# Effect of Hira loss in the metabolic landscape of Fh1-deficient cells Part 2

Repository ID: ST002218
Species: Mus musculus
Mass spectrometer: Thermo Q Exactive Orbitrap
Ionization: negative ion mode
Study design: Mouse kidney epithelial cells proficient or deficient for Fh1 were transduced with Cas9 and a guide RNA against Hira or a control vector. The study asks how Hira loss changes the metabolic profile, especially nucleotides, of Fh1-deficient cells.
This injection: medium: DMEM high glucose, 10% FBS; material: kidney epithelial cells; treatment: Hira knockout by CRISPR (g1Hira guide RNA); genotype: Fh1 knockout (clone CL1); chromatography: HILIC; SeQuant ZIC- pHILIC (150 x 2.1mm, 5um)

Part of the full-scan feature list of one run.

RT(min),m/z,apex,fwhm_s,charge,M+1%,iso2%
9.52,297.047,1.5e5,17,-,-,-
9.52,112.017,1.0e5,24,-,-,-
9.54,271.004,7.1e5,16,-,-,-
9.54,433.114,6.3e5,7,1,9,-
9.54,472.118,3.0e5,7,-,-,-
9.54,213.079,2.9e5,61,-,-,-
9.54,415.103,2.7e5,6,-,-,-
9.54,324.016,2.2e5,12,-,-,-
9.54,378.098,1.7e5,7,-,-,-
9.56,98.025,9.0e5,51,-,-,-
9.56,306.067,8.4e5,17,-,-,-
9.56,123.993,7.1e5,5,-,-,-
9.56,75.009,4.0e5,24,-,-,-
9.56,207.103,1.7e5,95,-,-,-
9.56,141.019,9.9e4,9,-,-,-
9.58,220.147,6.5e5,209,-,-,-
9.58,123.969,5.7e5,7,-,-,-
9.58,751.079,1.8e5,7,-,-,-
9.58,243.985,1.8e5,14,-,-,-
9.58,206.010,1.4e5,10,-,-,-
9.60,874.096,2.1e5,10,-,-,-
9.60,93.001,1.7e5,26,-,-,-
9.60,164.000,1.2e5,14,-,-,-
9.62,335.096,1.2e6,20,-,-,-
9.62,106.981,4.6e5,12,-,-,-
9.62,374.037,3.7e5,9,-,-,-
9.62,749.082,3.5e5,10,-,-,-
9.62,251.165,2.5e5,69,-,-,-
9.62,881.169,2.2e5,5,-,-,-
9.62,755.136,1.8e5,11,-,-,-
9.62,250.020,1.2e5,11,-,-,-
9.64,79.958,1.1e6,15,-,-,-
9.64,631.141,1.1e6,14,1,26,16
9.64,624.067,7.4e5,9,1,10,18
9.64,383.106,4.2e5,15,-,-,-
9.64,585.125,1.8e5,7,-,-,-
9.64,880.152,1.4e5,7,-,-,-
9.66,73.030,7.6e5,30,-,-,-
9.66,505.107,7.2e5,11,-,-,-
9.66,630.122,5.2e5,10,-,-,-
9.66,756.157,3.6e5,12,-,-,-
9.66,83.014,1.8e5,7,-,-,-
9.66,307.071,1.6e5,9,-,-,-
9.68,124.022,1.1e6,7,-,-,-
9.68,123.993,8.8e5,10,-,-,-
9.68,138.020,8.4e5,71,-,-,-
9.68,79.957,5.3e5,10,-,-,-
9.68,286.060,3.2e5,15,-,-,-
9.68,94.038,1.7e5,39,-,-,-
9.70,245.114,5.9e5,16,-,-,-
9.70,636.176,1.6e5,6,-,-,-
9.70,88.048,1.5e5,9,-,-,-
9.70,155.108,1.5e5,14,-,-,-
9.70,280.081,1.4e5,5,-,-,-
9.70,369.121,1.3e5,22,-,-,-
9.70,88.045,1.3e5,4,-,-,-
9.72,89.044,9.7e5,9,-,-,-
9.72,268.104,4.1e5,9,-,-,-
9.72,762.210,2.2e5,14,-,-,-
9.72,692.244,1.4e5,10,-,-,-
9.72,167.011,1.4e5,7,-,-,-
9.74,140.072,9.0e5,85,-,-,-
9.74,123.995,7.7e5,10,-,-,-
9.74,511.161,1.8e5,9,-,-,-
9.74,887.225,1.3e5,12,-,-,-
9.74,768.264,1.3e5,9,-,-,-
9.74,255.077,1.2e5,7,-,-,-
9.74,244.171,1.0e5,30,-,-,-
9.76,292.073,1.1e6,15,1,10,34
9.76,302.101,1.0e6,16,1,14,-
9.76,316.117,7.8e5,27,1,14,-
9.76,428.110,6.7e5,11,-,-,-
9.76,239.140,6.5e5,81,-,-,-
9.76,112.052,5.7e5,162,-,-,-
9.76,230.020,5.1e5,15,-,-,-
9.76,637.196,4.0e5,14,-,-,-
9.76,202.084,3.9e5,15,-,-,-
9.76,348.087,3.8e5,10,-,-,-
9.76,763.230,2.5e5,14,-,-,-
9.76,181.027,2.5e5,14,-,-,-
9.76,217.048,2.4e5,5,-,-,-
9.76,213.017,2.3e5,11,-,-,-
9.76,341.150,2.3e5,12,-,-,-
9.76,74.991,2.1e5,37,-,-,-
9.76,345.143,2.0e5,7,-,-,-
9.76,125.001,2.0e5,12,-,-,-
9.76,364.093,2.0e5,9,-,-,-
9.76,125.097,1.8e5,71,-,-,-
9.76,693.262,1.5e5,7,-,-,-
9.76,277.059,1.4e5,16,-,-,-
9.76,191.129,1.3e5,21,-,-,-
9.76,258.038,1.2e5,12,-,-,-
9.76,152.044,1.1e5,12,-,-,-
9.76,303.145,1.1e5,7,-,-,-
9.76,283.107,1.0e5,7,-,-,-
9.78,279.077,1.3e6,20,-,-,-
9.78,226.049,1.3e6,16,-,-,-
9.78,513.199,3.8e5,10,-,-,-
9.78,152.996,3.1e5,14,-,-,-
9.78,644.269,2.4e5,9,-,-,-
9.78,769.285,2.2e5,14,-,-,-
9.78,643.250,2.2e5,12,-,-,-
9.78,303.097,2.0e5,11,-,-,-
9.78,124.122,1.8e5,32,-,-,-
9.78,78.958,1.6e5,14,-,-,-
9.78,894.301,1.6e5,7,-,-,-
9.78,95.980,1.2e5,34,-,-,-
9.78,243.088,1.0e5,5,-,-,-
9.80,411.166,1.1e6,16,-,-,-
9.80,638.215,3.7e5,15,-,-,-
9.80,575.199,3.5e5,11,-,-,-
9.80,238.128,3.0e5,32,-,-,-
9.80,162.077,2.5e5,12,-,-,-
9.80,78.959,2.4e5,11,-,-,-
9.80,300.086,2.4e5,19,-,-,-
9.80,189.077,2.1e5,31,-,-,-
9.80,112.999,1.9e5,22,-,-,-
9.80,306.086,1.4e5,21,-,-,-
9.80,177.092,1.2e5,59,-,-,-
9.80,155.071,1.1e5,14,-,-,-
9.80,442.126,1.0e5,11,-,-,-
9.80,199.098,1.0e5,29,-,-,-
9.80,79.526,1.0e5,10,-,-,-
9.82,184.061,4.6e5,95,-,-,-
9.82,154.055,2.3e5,9,-,-,-
9.82,192.988,1.6e5,11,-,-,-
9.82,171.012,1.3e5,7,-,-,-
9.82,895.316,1.3e5,11,-,-,-
9.82,349.162,1.2e5,16,-,-,-
9.82,227.093,1.1e5,32,-,-,-
9.82,216.088,1.1e5,26,-,-,-
9.85,423.158,2.5e5,12,-,-,-
9.85,108.013,2.3e5,4,-,-,-
9.85,215.093,1.9e5,30,-,-,-
9.85,133.087,1.5e5,36,-,-,-
9.85,170.082,1.2e5,29,-,-,-
9.85,166.023,1.2e5,40,-,-,-
9.87,155.059,3.6e5,29,-,-,-
9.87,75.009,2.8e5,65,-,-,-
9.87,116.080,2.3e5,41,-,-,-
9.87,201.077,1.7e5,30,-,-,-
9.87,297.047,1.7e5,30,-,-,-
9.87,412.169,1.4e5,15,-,-,-
9.87,120.046,1.3e5,40,-,-,-
9.89,156.066,3.1e5,30,-,-,-
9.89,407.081,2.4e5,17,-,-,-
9.89,154.069,2.4e5,22,-,-,-
9.89,127.076,2.1e5,96,-,-,-
9.89,154.037,1.3e5,27,-,-,-
9.89,127.040,1.2e5,36,-,-,-
9.89,226.109,1.2e5,15,-,-,-
9.91,110.072,2.8e5,27,-,-,-
9.91,114.056,2.4e5,41,-,-,-
9.91,131.046,2.0e5,15,-,-,-
9.91,341.120,1.7e5,11,-,-,-
9.91,336.142,9.9e4,19,-,-,-
9.93,622.219,1.2e5,9,-,-,-
9.93,199.134,1.0e5,22,-,-,-
9.93,528.108,1.0e5,10,-,-,-
9.95,309.132,8.8e5,19,1,10,-
9.95,103.015,1.2e5,20,-,-,-
9.95,154.072,1.2e5,11,-,-,-
9.97,365.116,8.4e5,11,1,12,-
9.97,282.066,6.3e5,19,1,12,5
9.97,512.112,1.4e5,9,-,-,-
9.97,193.035,1.1e5,15,-,-,-
9.99,137.036,2.2e5,31,-,-,-
9.99,496.118,1.8e5,9,-,-,-
9.99,301.059,1.7e5,16,-,-,-
9.99,354.073,1.6e5,16,-,-,-
9.99,576.204,1.6e5,10,-,-,-
9.99,592.199,1.2e5,20,-,-,-
9.99,219.164,1.2e5,26,-,-,-
9.99,428.215,1.1e5,15,-,-,-
10.01,255.009,3.7e5,11,-,-,-
10.01,466.168,3.4e5,15,1,23,-
10.01,93.046,2.6e5,29,-,-,-
10.01,404.189,1.7e5,32,1,27,-
10.01,466.097,1.3e5,11,-,-,-
10.01,243.966,9.8e4,13,-,-,-
10.03,168.050,2.4e5,35,-,-,-
10.03,263.082,2.1e5,13,-,-,-
10.03,154.051,1.3e5,9,-,-,-
10.05,420.119,1.1e6,10,1,14,-
10.05,239.014,7.8e5,9,-,-,-
10.05,290.092,3.9e5,13,-,-,-
10.05,450.103,3.0e5,9,-,-,-
10.05,281.978,2.5e5,9,-,-,-
10.05,154.057,1.9e5,16,-,-,-
10.05,392.195,1.4e5,19,-,-,-
10.05,378.098,1.4e5,10,-,-,-
10.05,370.016,1.3e5,9,-,-,-
10.05,552.161,1.2e5,8,-,-,-
10.05,321.096,1.0e5,9,-,-,-
10.07,285.064,3.9e5,13,-,-,-
10.07,227.972,1.5e5,11,-,-,-
10.07,374.094,1.1e5,13,-,-,-
10.07,80.917,1.0e5,20,-,-,-
10.09,365.150,3.0e5,19,-,-,-
10.09,100.986,1.9e5,29,-,-,-
10.09,530.188,1.2e5,10,-,-,-
10.09,311.099,1.2e5,29,-,-,-
10.12,127.051,5.3e5,4,-,-,-
10.12,176.044,1.1e5,25,-,-,-
10.14,254.082,1.0e5,6,-,-,-
10.16,325.126,1.1e6,11,1,14,-
10.16,300.132,6.8e5,10,-,-,-
10.16,276.064,5.9e5,7,-,-,-
10.16,322.114,3.6e5,9,-,-,-
10.16,487.152,1.6e5,5,-,-,-
10.18,457.168,7.0e5,9,1,14,-
10.18,125.036,4.6e5,4,-,-,-
10.18,308.058,2.9e5,17,-,-,-
10.18,319.027,2.7e5,7,-,-,-
10.18,331.072,2.7e5,20,-,-,-
10.18,327.141,2.6e5,9,-,-,-
10.18,270.077,1.1e5,9,-,-,-
10.20,229.083,1.8e5,24,-,-,-
10.20,692.253,1.4e5,21,-,-,-
10.20,219.187,1.1e5,16,-,-,-
10.20,185.118,1.1e5,30,-,-,-
10.20,221.150,1.1e5,31,-,-,-
10.22,101.072,7.2e5,5,-,-,-
10.22,524.201,6.1e5,22,-,-,-
10.22,236.174,4.2e5,209,-,-,-
10.22,402.165,3.5e5,10,-,-,-
10.22,292.059,2.7e5,12,-,-,-
10.22,221.118,2.5e5,96,-,-,-
10.22,203.021,2.0e5,7,-,-,-
10.22,241.012,1.8e5,11,-,-,-
10.22,589.210,1.8e5,16,-,-,-
10.22,383.194,1.6e5,9,-,-,-
10.22,245.078,1.5e5,11,-,-,-
10.22,315.118,1.4e5,19,-,-,-
10.22,476.109,1.3e5,12,-,-,-
10.22,433.072,1.2e5,6,-,-,-
10.22,379.131,1.2e5,10,-,-,-
10.22,386.150,1.2e5,12,-,-,-
10.22,735.289,1.0e5,10,-,-,-
10.24,168.043,9.0e5,14,-,-,-
10.24,567.238,1.9e5,9,-,-,-
10.24,336.095,1.5e5,7,-,-,-
10.26,167.044,1.2e6,24,-,-,-
10.26,459.170,3.1e5,17,-,-,-
10.26,163.062,2.4e5,130,-,-,-
10.26,86.025,2.3e5,37,-,-,-
10.26,194.046,2.2e5,10,-,-,-
10.26,74.025,1.9e5,12,-,-,-
10.26,239.077,1.7e5,12,-,-,-
10.26,154.087,1.6e5,45,-,-,-
10.26,105.997,1.4e5,5,-,-,-
10.28,385.147,8.6e5,15,-,-,-
10.28,109.041,6.6e5,14,-,-,-
10.28,607.228,2.4e5,19,-,-,-
10.28,84.046,1.8e5,11,-,-,-
10.30,181.038,4.2e5,15,-,-,-
10.30,115.921,2.8e5,22,-,-,-
10.30,183.036,1.9e5,9,-,-,-
10.32,98.025,1.2e6,36,-,-,-
10.32,145.051,1.0e6,9,-,-,-
10.32,243.039,6.9e5,22,-,-,-
10.32,246.057,2.2e5,24,-,-,-
10.34,188.068,9.6e5,14,-,-,-
10.34,145.048,9.0e5,9,-,-,-
10.34,145.041,8.6e5,7,-,-,-
10.34,403.556,7.6e5,11,2,31,-
10.34,808.120,6.1e5,14,1,47,-
10.34,357.154,5.6e5,19,-,-,-
10.34,475.148,2.3e5,10,-,-,-
10.34,254.698,2.3e5,9,-,-,-
10.36,145.110,7.4e5,14,-,-,-
10.36,96.009,6.4e5,39,-,-,-
10.36,145.047,5.9e5,14,-,-,-
10.36,145.085,4.2e5,7,-,-,-
10.36,329.087,3.3e5,15,-,-,-
10.36,318.077,2.2e5,14,-,-,-
10.36,82.030,2.2e5,24,-,-,-
10.36,509.100,1.9e5,6,-,-,-
10.36,249.150,1.7e5,34,-,-,-
10.36,284.268,1.6e5,37,-,-,-
10.36,99.056,1.4e5,11,-,-,-
10.36,128.040,1.1e5,6,-,-,-
10.36,292.128,1.1e5,14,-,-,-
10.38,145.075,5.7e5,14,-,-,-
10.38,307.115,4.6e5,16,-,-,-
10.38,97.041,3.7e5,12,-,-,-
10.38,144.920,2.2e5,6,-,-,-
10.38,358.146,2.2e5,17,-,-,-
10.38,411.079,1.7e5,11,-,-,-
10.38,127.044,1.6e5,11,-,-,-
10.38,71.014,1.5e5,8,-,-,-
10.38,239.060,1.4e5,32,-,-,-
10.38,130.040,1.3e5,11,-,-,-
10.41,145.015,4.7e5,14,-,-,-
10.41,214.049,1.4e5,9,-,-,-
10.41,144.030,1.3e5,10,-,-,-
10.41,649.216,1.2e5,9,-,-,-
10.43,481.165,6.8e5,22,1,22,-
10.43,102.064,5.1e5,72,-,-,-
10.43,265.021,4.9e5,25,-,-,-
10.43,95.025,2.2e5,20,-,-,-
10.43,389.097,1.4e5,16,-,-,-
10.43,365.136,1.4e5,10,-,-,-
10.43,211.134,1.3e5,56,-,-,-
10.43,525.204,1.3e5,9,-,-,-
10.43,148.044,1.2e5,14,-,-,-
10.45,113.036,1.1e6,11,-,-,-
10.45,114.020,8.8e5,11,-,-,-
10.45,277.115,5.6e5,10,-,-,-
10.45,299.097,3.7e5,10,-,-,-
10.45,248.033,2.5e5,11,-,-,-
10.45,188.104,1.7e5,9,-,-,-
10.45,135.030,1.6e5,26,-,-,-
10.45,145.082,1.6e5,10,-,-,-
10.45,176.057,1.4e5,10,-,-,-
10.45,299.025,1.4e5,20,-,-,-
10.45,219.185,1.3e5,18,-,-,-
10.45,322.114,1.3e5,10,-,-,-
10.47,73.030,7.1e5,62,-,-,-
10.47,318.096,3.0e5,5,-,-,-
10.47,246.057,2.7e5,5,-,-,-
10.47,111.020,2.6e5,36,-,-,-
10.47,219.164,1.1e5,16,-,-,-
10.47,135.971,1.0e5,19,-,-,-
10.47,288.121,9.9e4,6,-,-,-
10.47,197.056,9.9e4,46,-,-,-
10.49,342.135,1.6e5,9,-,-,-
10.49,433.072,1.4e5,14,-,-,-
10.49,311.100,1.2e5,10,-,-,-
10.51,319.027,3.1e5,9,-,-,-
10.51,193.035,2.9e5,11,-,-,-
10.51,439.088,2.3e5,10,-,-,-
10.51,95.980,1.1e5,24,-,-,-
10.53,487.178,2.4e5,14,1,22,-
10.53,417.107,2.4e5,11,-,-,-
10.53,116.929,1.7e5,24,-,-,-
10.53,369.014,1.4e5,8,-,-,-
10.55,271.037,6.3e5,13,-,-,-
10.55,460.143,4.4e5,11,1,20,-
10.55,482.125,2.5e5,11,-,-,-
10.55,142.051,2.1e5,23,-,-,-
10.55,407.125,1.6e5,11,-,-,-
10.57,138.020,8.2e5,52,-,-,-
10.57,374.070,2.6e5,9,-,-,-
10.57,521.100,1.9e5,9,-,-,-
10.57,334.106,1.1e5,9,-,-,-
10.57,219.187,1.0e5,16,-,-,-
10.59,171.078,1.2e6,14,1,9,-
10.59,347.032,4.3e5,11,-,-,-
10.59,231.045,3.1e5,15,-,-,-
10.59,591.172,1.5e5,9,-,-,-
10.59,166.029,1.5e5,13,-,-,-
10.61,220.029,5.0e5,13,-,-,-
10.61,215.068,3.3e5,13,-,-,-
10.61,329.124,2.5e5,35,-,-,-
10.61,134.895,2.0e5,10,-,-,-
10.61,330.979,1.7e5,9,-,-,-
10.61,328.982,1.4e5,8,-,-,-
10.61,348.981,1.2e5,8,-,-,-
10.61,578.122,1.0e5,9,-,-,-
10.61,202.018,1.0e5,13,-,-,-
10.64,686.100,7.5e5,10,1,23,-
10.64,248.024,2.5e5,25,-,-,-
10.64,875.207,2.5e5,9,1,28,-
10.64,596.119,2.3e5,9,-,-,-
10.64,217.030,1.3e5,10,-,-,-
10.64,111.009,1.3e5,20,-,-,-
10.64,265.148,1.2e5,13,-,-,-
10.64,404.105,1.2e5,10,-,-,-
10.64,444.199,1.1e5,8,-,-,-
10.66,215.033,4.0e5,9,-,-,-
10.66,194.906,3.1e5,9,-,-,-
10.66,175.061,2.4e5,11,-,-,-
10.66,100.986,1.9e5,30,-,-,-
10.66,266.088,1.8e5,14,-,-,-
10.66,261.055,1.7e5,10,-,-,-
10.66,201.077,1.6e5,23,-,-,-
10.66,154.037,1.6e5,10,-,-,-
10.66,96.960,1.6e5,19,-,-,-
10.66,377.086,1.5e5,8,-,-,-
10.66,281.045,1.5e5,11,-,-,-
10.66,310.130,1.4e5,20,-,-,-
10.66,366.106,1.3e5,9,-,-,-
10.66,493.091,1.1e5,11,-,-,-
10.66,120.013,1.1e5,13,-,-,-
10.66,132.868,1.1e5,21,-,-,-
10.68,87.045,1.2e6,5,1,6,-
10.68,98.025,9.2e5,6,-,-,-
10.68,309.110,7.1e5,10,1,14,-
10.68,285.135,4.6e5,28,1,22,-
10.68,157.050,4.1e5,35,-,-,-
10.68,307.034,2.9e5,9,-,-,-
10.68,73.793,2.8e5,9,-,-,-
10.68,166.018,2.7e5,10,-,-,-
10.68,215.056,2.2e5,17,-,-,-
10.68,78.919,2.1e5,10,-,-,-
10.68,156.067,2.1e5,29,-,-,-
10.68,80.917,2.0e5,21,-,-,-
10.68,291.084,2.0e5,10,-,-,-
10.68,424.034,1.7e5,5,-,-,-
